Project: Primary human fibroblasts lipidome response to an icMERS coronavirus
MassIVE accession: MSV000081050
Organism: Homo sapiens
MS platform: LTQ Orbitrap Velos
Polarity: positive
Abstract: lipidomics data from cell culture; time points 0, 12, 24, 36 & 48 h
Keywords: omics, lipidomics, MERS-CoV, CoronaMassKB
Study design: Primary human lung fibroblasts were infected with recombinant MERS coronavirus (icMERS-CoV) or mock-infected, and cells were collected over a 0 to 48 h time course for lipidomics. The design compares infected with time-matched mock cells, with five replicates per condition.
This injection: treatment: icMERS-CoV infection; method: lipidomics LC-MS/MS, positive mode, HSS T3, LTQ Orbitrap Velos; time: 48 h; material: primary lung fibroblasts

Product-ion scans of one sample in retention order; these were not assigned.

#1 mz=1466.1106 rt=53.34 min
mz,intensity
732.6429,60
733.6527,100
734.6426,53
746.6372,9
747.6171,12
748.7018,7
916.7703,5
917.7589,4
1407.1355,5

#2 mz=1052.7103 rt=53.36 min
mz,intensity
264.2954,5
548.6903,74
566.5259,9
710.6706,4
728.8524,7
733.7148,5
872.8057,32
890.9847,13
1034.8397,100
1035.5586,8

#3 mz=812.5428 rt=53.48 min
mz,intensity
184.0205,3
207.9482,25
605.6729,22
627.6553,100
671.6411,9
714.6840,9
725.6157,24
769.5844,10

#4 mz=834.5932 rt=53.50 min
mz,intensity
184.0284,100
185.0121,25
186.0323,9
649.6940,7
747.6410,39
775.7121,3

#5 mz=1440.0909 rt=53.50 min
mz,intensity
98.9841,5
125.0000,11
184.0737,100
185.0772,11

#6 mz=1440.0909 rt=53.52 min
mz,intensity
706.7177,89
707.6754,82
708.6703,18
721.6538,13
732.6780,83
733.6620,100
734.6394,25
747.6904,14
916.7543,16
917.7576,12

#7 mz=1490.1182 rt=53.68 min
mz,intensity
732.6918,92
746.7163,13
757.8628,4
758.7169,100
772.7429,13
915.7373,5
941.7729,5
1431.1566,6

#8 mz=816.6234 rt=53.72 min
mz,intensity
183.9642,11
629.6281,4
630.7919,7
631.6394,100
675.5737,14
718.6563,5
757.6462,4
758.6785,6
798.7920,2

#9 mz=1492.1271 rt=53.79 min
mz,intensity
732.6743,61
733.6887,91
734.6733,45
747.7023,13
758.6867,64
759.7196,100
760.6864,60
773.7771,14
774.7341,9
1433.2029,9

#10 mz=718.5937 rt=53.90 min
mz,intensity
184.0020,100
184.9837,11
575.5670,3
576.6305,7
577.6035,28
699.7006,4
700.6807,8

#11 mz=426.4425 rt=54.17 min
mz,intensity
101.9816,5
113.1241,6
174.0566,5
203.1296,5
353.3405,5
366.2567,9
367.2852,5
370.3289,6
390.4446,4
409.4199,100

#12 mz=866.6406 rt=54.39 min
mz,intensity
184.0546,7
681.7187,100
683.6476,13
725.7508,3
735.7882,4
781.7374,3
806.8911,3
807.6804,8
808.7621,87
848.7609,4

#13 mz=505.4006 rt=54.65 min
mz,intensity
113.1413,19
151.1068,22
439.5113,29
445.4832,42
446.5066,41
451.5402,21
469.7115,31
486.9030,42
488.5430,100
496.9500,56

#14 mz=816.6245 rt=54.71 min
mz,intensity
184.0330,7
631.6915,100
675.6453,36
757.6039,2
758.7072,11

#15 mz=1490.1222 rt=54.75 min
mz,intensity
732.6451,95
733.6564,81
746.6886,14
747.7166,12
758.6434,100
759.6749,90
772.7206,14
773.7048,11
942.8185,6
1432.1865,11

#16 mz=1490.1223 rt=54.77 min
mz,intensity
732.6311,90
733.3704,2
746.6580,12
758.6401,100
772.6595,13
915.6783,4
941.6511,5
1431.0956,5

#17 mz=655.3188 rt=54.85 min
mz,intensity
255.2150,6
281.2385,72
339.9700,28
341.2975,6
369.4358,7
371.4570,11
508.6128,3
636.7607,16
638.1418,100
638.8346,4

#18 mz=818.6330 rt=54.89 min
mz,intensity
183.9918,31
631.7051,9
632.6442,10
633.6292,100
635.6733,12
638.7133,5
677.6458,20
720.6107,9
759.6013,43
760.7759,8

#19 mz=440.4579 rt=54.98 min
mz,intensity
219.1808,10
314.2790,15
348.8990,12
383.4139,18
384.2632,100
395.2165,10
396.3986,9
405.4514,20
421.9521,19
423.4824,76

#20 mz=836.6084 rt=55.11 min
mz,intensity
184.0135,100
185.0120,25
186.0396,7
262.0859,5
651.7488,15
749.7519,3
754.6579,9
777.7175,3

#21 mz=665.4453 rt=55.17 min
mz,intensity
184.0341,18
552.4817,6
581.6368,8
607.4616,19
608.6793,13
609.4926,71
630.6588,35
646.7847,9
647.6328,100
648.6776,77

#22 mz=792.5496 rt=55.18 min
mz,intensity
184.0090,16
605.6204,5
606.6866,9
607.6622,39
651.6162,100

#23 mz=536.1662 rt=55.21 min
mz,intensity
149.0454,59
221.0852,16
223.0644,13
281.0519,100
299.0627,97
326.9668,11
341.0189,16
344.9776,24
359.0296,16
415.0381,63

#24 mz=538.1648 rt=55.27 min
mz,intensity
149.0456,100
151.0423,29
281.0524,73
282.0528,42
283.0499,90
299.0631,67
300.0636,38
301.0604,88
346.9755,45
417.0368,27

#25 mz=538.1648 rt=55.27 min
mz,intensity
281.2083,12
282.1955,7
283.1582,15
299.1262,6
300.1705,3
301.1497,6
504.5427,8
505.2669,60
520.5103,20
521.2391,100

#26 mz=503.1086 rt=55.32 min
mz,intensity
149.0453,100
167.0558,16
221.0850,22
281.0518,72
299.0626,68
326.9664,20
341.0187,17
344.9774,45
359.0295,18
415.0378,48

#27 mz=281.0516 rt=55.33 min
mz,intensity
83.0618,13
126.9274,9
163.1425,16
205.1771,33
239.1132,11
239.9804,26
263.2729,100
265.1504,47
267.0862,100
269.0752,40

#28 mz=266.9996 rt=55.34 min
mz,intensity
81.0776,15
83.0342,12
98.1186,24
164.9998,19
169.1293,17
231.2182,39
237.1721,11
248.2699,12
249.1750,100
258.9304,19

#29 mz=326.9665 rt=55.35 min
mz,intensity
311.9419,1
326.9663,100

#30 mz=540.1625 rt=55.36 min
mz,intensity
149.0452,70
151.0420,52
281.0519,33
283.0490,99
284.0496,34
285.0463,38
301.0597,100
302.0600,37
303.0570,42
419.0338,89

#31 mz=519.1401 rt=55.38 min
mz,intensity
149.0452,72
167.0559,15
221.0852,16
281.0517,95
299.0625,100
326.9663,14
341.0184,12
344.9774,36
359.0295,13
415.0375,29

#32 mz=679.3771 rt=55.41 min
mz,intensity
183.9893,12
209.1745,3
305.2684,22
322.0026,46
323.2845,100
555.6463,6
623.4750,7
660.4691,5
661.7552,32
662.4264,63

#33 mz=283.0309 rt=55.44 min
mz,intensity
132.9621,10
171.0979,10
176.2086,14
212.2638,20
236.9967,12
247.2611,35
264.0130,12
265.2513,100
267.0453,11
268.9654,15

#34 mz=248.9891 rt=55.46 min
mz,intensity
118.0433,29
132.0470,100
139.1370,6
176.0370,12
178.1151,4
195.0277,4
207.2047,8
220.9866,5
231.1468,9
238.9708,12

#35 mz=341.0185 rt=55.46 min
mz,intensity
109.1009,1
324.9871,18
326.9643,1
341.0186,100

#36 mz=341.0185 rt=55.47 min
mz,intensity
81.0753,4
95.1130,7
123.0184,6
232.1738,5
267.2531,7
281.3169,4
284.7369,6
323.3439,16
325.0275,82
326.0958,100

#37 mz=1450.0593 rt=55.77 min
mz,intensity
361.2500,12
362.2854,7
364.2637,34
365.2327,20
584.6457,12
724.5383,64
725.6191,100
726.6025,50
947.8586,16
948.8394,18

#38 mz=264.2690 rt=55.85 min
mz,intensity
82.0809,22
83.0168,8
95.1051,10
132.0450,100
133.1110,62
134.9719,9
165.1780,5
245.2809,8
246.2598,10
247.2480,20

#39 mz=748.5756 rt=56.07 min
mz,intensity
184.0093,100
185.0246,22
185.9787,8
364.3029,12
385.3012,6
624.5845,7
704.5627,8
705.5678,12
730.6844,4

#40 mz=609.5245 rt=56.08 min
mz,intensity
267.1879,11
269.2955,12
279.2935,100
285.2408,20
287.2796,19
305.3143,58
355.2325,17
517.6725,16
535.6318,14
591.6105,52

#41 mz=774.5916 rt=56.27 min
mz,intensity
184.0030,100
184.9776,19
185.9641,5
390.3316,3
632.5914,5
633.6177,3
649.6807,3
650.6047,6
730.5676,26
731.5681,14

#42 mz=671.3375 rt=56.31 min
mz,intensity
294.2397,3
295.3401,70
340.1314,16
341.1194,5
342.1317,25
651.8764,5
652.8344,6
653.8278,34
654.4401,100

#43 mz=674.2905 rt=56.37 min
mz,intensity
109.1013,4
121.1014,7
135.1169,5
184.0735,4
266.2852,11
311.2588,100
339.3013,4
339.3235,5
364.2616,17
674.2911,67

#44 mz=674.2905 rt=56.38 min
mz,intensity
296.3267,2
311.2679,18
364.2895,100
390.2803,3
392.3683,3
655.7682,3
656.6567,25
657.5616,8

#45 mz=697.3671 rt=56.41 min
mz,intensity
186.1289,6
551.5588,12
572.6659,20
573.5958,71
577.7419,24
599.6053,100
639.7364,7
678.8817,8
679.7213,13
680.5717,7

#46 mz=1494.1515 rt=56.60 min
mz,intensity
734.6362,90
735.6276,5
748.6848,12
760.6132,100
761.5991,5
774.6382,14
917.6586,5
943.6278,6
1435.0853,6

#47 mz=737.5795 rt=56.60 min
mz,intensity
125.0000,4
184.0739,100
185.0774,35
186.0781,27
187.0815,3

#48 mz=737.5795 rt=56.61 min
mz,intensity
183.9895,100
184.9806,41
185.9909,27
187.0401,5

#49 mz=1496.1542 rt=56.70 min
mz,intensity
734.6299,57
735.6497,90
736.6281,45
749.6698,12
760.6694,58
761.6661,100
762.6403,56
775.6682,14
776.6514,8
1437.1677,10

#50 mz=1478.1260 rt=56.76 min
mz,intensity
718.5922,100
732.6096,10
734.6353,7
744.6564,12
758.6190,2
760.6281,65
774.6147,14
901.6572,2
943.7192,8
1419.2329,5

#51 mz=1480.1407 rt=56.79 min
mz,intensity
718.6840,68
719.6873,100
720.6816,60
734.7048,30
745.7891,14
746.6886,35
760.7225,51
761.7236,68
762.7217,32
1421.2437,13

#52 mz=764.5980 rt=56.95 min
mz,intensity
124.9999,4
184.0738,100
185.0773,41
186.0780,43
187.0816,9

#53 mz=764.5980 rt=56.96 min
mz,intensity
184.0334,100
185.0132,55
186.0280,60
187.0529,16
378.3163,7
387.4152,4
623.7637,3
705.6932,6
746.7842,3

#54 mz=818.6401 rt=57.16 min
mz,intensity
184.0017,66
552.6138,2
633.6636,37
635.6888,3
677.6483,30
758.7224,4
759.6641,33
760.7039,100

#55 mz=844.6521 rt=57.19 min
mz,intensity
184.0337,26
588.4356,3
658.8487,4
659.7183,100
660.6721,5
703.6776,74
784.7835,12
785.6644,36
786.8101,61
826.9597,8

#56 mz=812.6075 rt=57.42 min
mz,intensity
183.9995,100
184.9911,21
186.0078,4
208.0502,2
627.7162,3
628.6703,4
725.6209,3
751.6541,5
752.6205,20
753.6182,6

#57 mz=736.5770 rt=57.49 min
mz,intensity
184.0739,100
185.0775,25
186.0781,11
736.5770,4

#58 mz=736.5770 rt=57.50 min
mz,intensity
184.0133,100
184.9777,27
185.9814,11

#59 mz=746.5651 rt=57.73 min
mz,intensity
183.9521,75
184.9191,5
577.5580,3
603.6412,8
604.6508,16
605.6004,100

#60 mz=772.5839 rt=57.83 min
mz,intensity
184.0247,100
185.0103,3
603.8005,4
629.7394,9
630.7398,31
631.6984,95
712.7026,5
713.6187,5
729.6298,6

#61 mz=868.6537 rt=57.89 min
mz,intensity
504.4939,15
586.4125,7
683.7093,100
685.5677,14
783.7383,5
808.7692,11
809.5849,19
810.7492,53
825.7079,4
850.8703,8

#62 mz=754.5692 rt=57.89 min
mz,intensity
146.9821,50
164.0087,62
184.0738,39
389.3059,48
390.3093,100
391.3124,71
571.4681,53
591.5364,47
613.5164,69
695.5077,40

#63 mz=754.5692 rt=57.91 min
mz,intensity
364.3277,77
365.3123,100
366.2896,45
389.3675,25
390.3598,47
391.3635,32
613.6404,13
695.5856,18
735.6794,9
736.6797,30

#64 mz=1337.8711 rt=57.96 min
mz,intensity
630.8352,51
648.9139,44
786.7377,30
969.8557,30
970.8932,30
971.8774,78
972.8945,27
1116.8926,70
1134.0103,63
1320.0410,100

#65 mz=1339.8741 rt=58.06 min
mz,intensity
760.7531,62
770.9071,29
786.7871,56
787.8206,100
788.7454,32
971.9536,32
973.6777,34
1136.2314,23
1256.0442,21
1322.2051,23

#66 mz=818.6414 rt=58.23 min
mz,intensity
184.0042,29
504.4155,7
633.6615,100
676.8848,6
677.6602,13
695.6204,2
759.5013,19
760.6973,21
775.6163,8

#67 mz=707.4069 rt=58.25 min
mz,intensity
184.0638,94
185.0413,8
322.0370,37
333.3913,25
350.4022,4
351.4022,100
583.7098,2
688.4827,3
689.7775,14
690.4929,39

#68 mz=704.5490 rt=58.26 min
mz,intensity
184.0737,100
185.0772,3
313.2758,3
314.2779,5
339.2897,22
340.2932,40
341.2962,26
364.2618,4
365.2651,6
366.2691,3

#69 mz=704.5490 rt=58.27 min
mz,intensity
184.0124,14
339.3154,17
340.3239,26
341.3148,15
364.2939,74
365.2939,100
366.2621,53
391.3167,14
685.6517,10
686.6072,30

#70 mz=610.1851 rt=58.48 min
mz,intensity
149.0453,15
221.0850,29
239.0956,12
266.9998,7
281.0519,17
285.0103,24
299.0626,16
355.0710,100
400.9858,14
415.0378,11

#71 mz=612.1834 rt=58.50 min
mz,intensity
149.0452,25
221.0849,35
281.0517,18
285.0101,24
287.0073,17
299.0625,16
355.0709,69
356.0714,45
357.0686,100
402.9832,18

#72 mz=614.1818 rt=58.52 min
mz,intensity
149.0452,65
221.0848,51
223.0814,53
283.0487,38
285.0102,47
287.0073,100
301.0595,42
357.0683,79
358.0685,40
359.0665,43

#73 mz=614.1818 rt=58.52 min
mz,intensity
221.0709,3
283.0659,5
355.1249,20
356.1391,29
357.1372,100
358.1094,53
359.1132,60
373.1507,5
581.2087,9
597.2266,4

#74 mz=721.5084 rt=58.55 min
mz,intensity
184.0920,100
184.9844,16
439.4021,5
451.3765,9
579.8355,13
580.6857,33
623.5428,8
663.5822,9
703.8214,6
704.7253,6

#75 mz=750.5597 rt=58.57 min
mz,intensity
120.9666,23
146.9819,14
164.0088,54
184.0739,100
185.0774,17
412.2600,9
587.5430,17
609.5172,20
626.5242,18
707.5012,85

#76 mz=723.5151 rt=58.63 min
mz,intensity
558.8873,3
577.7167,8
599.0095,3
599.6320,100
607.5587,3
608.6075,6
663.5958,38
664.6554,83
665.6091,4
705.8166,5

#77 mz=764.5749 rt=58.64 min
mz,intensity
102.1278,100
184.0739,25
185.0775,8
186.0782,9
236.2379,4
264.2692,17

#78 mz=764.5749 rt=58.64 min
mz,intensity
183.9814,87
184.9845,37
185.9948,38
264.2372,43
378.2836,100
387.2847,32
584.5907,73
586.6892,15
602.6472,22
746.6436,21

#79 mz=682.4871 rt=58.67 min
mz,intensity
221.1604,5
264.3079,10
354.4157,6
401.4356,9
535.5237,6
562.6125,12
584.5726,14
598.6741,6
664.6422,33
665.6074,100

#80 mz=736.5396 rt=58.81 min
mz,intensity
124.9999,3
184.0738,100
185.0773,25
186.0780,11
294.3163,12
295.3194,14
296.3223,4

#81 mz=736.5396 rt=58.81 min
mz,intensity
184.0239,100
185.0115,27
186.0094,6
294.3109,29
295.3024,27
296.3208,6
663.5440,35
692.6830,3

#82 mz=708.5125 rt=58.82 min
mz,intensity
184.0736,9
185.0768,2
440.2073,3
495.2675,22
496.2703,47
551.3303,29
552.3334,100
607.3923,13
608.3964,78
664.4582,24

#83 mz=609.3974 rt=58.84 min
mz,intensity
343.3329,6
371.3641,5
440.2069,7
441.2100,9
495.2678,6
496.2706,49
497.2732,100
552.3338,16
553.3364,73
609.3984,13

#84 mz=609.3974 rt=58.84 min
mz,intensity
325.3986,2
355.1515,23
496.4032,5
497.4039,10
552.5159,26
553.4464,100
554.1227,3
591.7052,8

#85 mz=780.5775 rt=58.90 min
mz,intensity
184.0739,53
294.3156,5
387.2902,54
388.2936,100
389.2969,67
392.2930,13
393.2971,19
394.2988,8
597.4868,5
639.5737,10

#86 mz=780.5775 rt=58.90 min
mz,intensity
365.3239,5
387.3491,24
388.3376,44
389.3646,31
392.3583,82
393.3500,100
394.3481,61
639.6691,66
721.5638,14
762.6873,29

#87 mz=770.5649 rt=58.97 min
mz,intensity
95.0855,3
125.0002,3
184.0739,100
205.1957,2
332.2958,2
341.3061,18
629.5521,21

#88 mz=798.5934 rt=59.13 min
mz,intensity
184.0170,18
655.7281,8
656.7269,25
657.6748,100
738.6341,10
739.5867,8
755.5616,5

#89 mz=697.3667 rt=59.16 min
mz,intensity
305.3203,21
323.3721,100
340.0774,29
678.1268,3
678.9885,3
680.3274,62

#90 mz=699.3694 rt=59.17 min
mz,intensity
305.3264,12
306.3409,6
323.3335,67
324.3871,31
325.3727,34
340.0978,8
341.1016,7
342.0447,19
680.5686,7
682.2464,100

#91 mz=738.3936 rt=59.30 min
mz,intensity
183.9440,26
186.0842,11
361.2557,29
378.3034,79
597.5689,11
613.6124,20
614.7010,52
679.6014,20
695.5627,100
720.5200,26

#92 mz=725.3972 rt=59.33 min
mz,intensity
361.3776,16
364.3360,49
365.4025,27
600.6317,68
601.5829,29
627.6714,100
666.6365,51
681.6310,75
682.6867,39
707.8116,12

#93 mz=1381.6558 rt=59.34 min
mz,intensity
787.6759,14
910.3304,16
1014.9585,51
1015.8949,100
1016.9155,83
1177.3485,22
1178.0309,44
1179.0197,32
1208.9922,16
1363.8804,24

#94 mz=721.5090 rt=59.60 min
mz,intensity
125.0004,3
184.0739,100
185.0776,20
186.0782,10
371.0479,29
580.5403,8

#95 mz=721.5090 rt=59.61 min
mz,intensity
184.0237,85
185.0026,14
186.0229,7
371.0698,92
479.5297,2
480.5265,2
579.7142,13
580.6292,100
597.6445,3
703.8139,3

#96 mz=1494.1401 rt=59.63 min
mz,intensity
605.6171,80
606.6259,100
607.6239,55
734.1476,14
734.7678,45
746.7532,42
747.6594,54
748.7359,49
760.6934,56
774.8607,15

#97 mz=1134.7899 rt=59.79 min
mz,intensity
94.1275,3
131.1553,2
156.1763,2
473.1650,2
491.7986,2
569.4974,2
632.3269,2
971.7199,13
972.7419,5
1134.7764,100

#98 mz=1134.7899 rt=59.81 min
mz,intensity
612.7086,4
630.6567,71
648.6897,11
792.8206,10
810.8770,6
954.8192,19
971.7906,28
972.8486,26
1116.8564,100
1117.5146,7

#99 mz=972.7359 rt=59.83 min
mz,intensity
264.3111,2
630.7542,66
648.7183,8
792.7097,6
913.7870,2
954.7973,100

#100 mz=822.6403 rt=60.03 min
mz,intensity
183.9760,80
184.9773,7
186.0247,2
639.6572,16
681.6393,100
763.5730,74
822.6337,7

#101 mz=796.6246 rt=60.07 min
mz,intensity
184.0382,100
184.9567,5
613.6215,8
655.6442,79
737.5910,40
778.7398,3

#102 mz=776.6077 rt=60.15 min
mz,intensity
164.0089,5
184.0739,100
185.0774,21
186.0781,7
635.5384,4
733.5153,10

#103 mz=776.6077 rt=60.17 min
mz,intensity
183.9728,100
184.9784,24
185.9820,6
385.3834,5
392.3197,18
635.6089,8
652.6865,9
653.6971,6
732.6808,5
733.5880,74

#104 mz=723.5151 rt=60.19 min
mz,intensity
146.9822,15
184.0739,100
185.0775,29
186.0783,16
577.5207,6
598.5545,6
599.4999,12

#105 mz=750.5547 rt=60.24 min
mz,intensity
146.9820,4
164.0086,2
184.0739,100
185.0774,27
186.0782,16
626.5181,4
707.4992,4

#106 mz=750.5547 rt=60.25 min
mz,intensity
184.0315,100
185.0527,29
186.0152,16
364.3545,56
387.3577,21
390.3623,64
609.7031,51
626.6823,64
707.6428,22
732.7806,19

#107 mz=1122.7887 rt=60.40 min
mz,intensity
600.7807,3
618.6893,69
636.7670,10
780.8415,8
798.9199,4
942.8505,14
960.7910,13
1104.8826,100
1105.5647,4

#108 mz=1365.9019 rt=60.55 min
mz,intensity
388.1206,6
996.7465,8
997.7368,34
998.7404,66
999.7420,100
1000.7474,20
1159.7908,6
1160.7954,11
1161.7974,41
1162.7921,8

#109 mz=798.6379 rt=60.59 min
mz,intensity
184.0362,100
185.0058,17
186.0074,3
614.6803,3
657.7104,19
737.7321,3
738.6439,17
739.6318,10
755.7200,2

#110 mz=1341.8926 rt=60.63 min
mz,intensity
634.8547,38
760.7625,28
922.1426,46
958.9020,49
973.6883,72
1119.7255,43
1120.9999,93
1179.9415,49
1324.0869,100
1341.9058,30

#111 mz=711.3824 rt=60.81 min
mz,intensity
319.3376,23
337.3375,100
340.0315,24
563.6592,5
564.6125,52
565.6118,17
586.6184,42
587.6660,9
693.7903,15
694.4141,46

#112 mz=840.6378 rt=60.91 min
mz,intensity
183.9640,100
184.9812,27
185.9707,7
208.0127,2
655.6628,45
753.6492,3
763.7458,2
781.6254,10
782.6976,7
793.7162,4

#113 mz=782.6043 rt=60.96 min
mz,intensity
146.9823,22
184.0740,66
389.3067,53
390.3098,100
391.3127,67
392.2933,11
393.2970,18
577.5201,12
599.5021,26
723.4915,16

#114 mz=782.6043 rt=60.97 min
mz,intensity
389.4176,25
390.3992,43
391.4144,27
392.3922,78
393.3692,100
394.3535,42
599.6244,13
641.7245,29
723.6133,69
764.6978,23

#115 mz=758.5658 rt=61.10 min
mz,intensity
184.0305,100
504.4384,2
616.7527,2
617.7162,14
698.6481,7
699.6194,12

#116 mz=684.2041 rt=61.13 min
mz,intensity
149.0452,36
221.0849,46
225.0436,36
239.0956,18
285.0103,25
299.0625,18
341.0186,91
355.0710,67
359.0293,100
429.0895,33

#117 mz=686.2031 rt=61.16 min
mz,intensity
221.0851,51
341.0187,62
343.0168,56
355.0710,64
357.0688,71
359.0294,62
361.0270,64
429.0896,48
430.0908,42
431.0883,100

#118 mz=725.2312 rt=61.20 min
mz,intensity
146.9822,100
184.0738,91
185.0775,37
186.0781,50
187.0827,10
361.2748,11
542.4908,27
579.5352,32
601.5190,22
666.4868,9
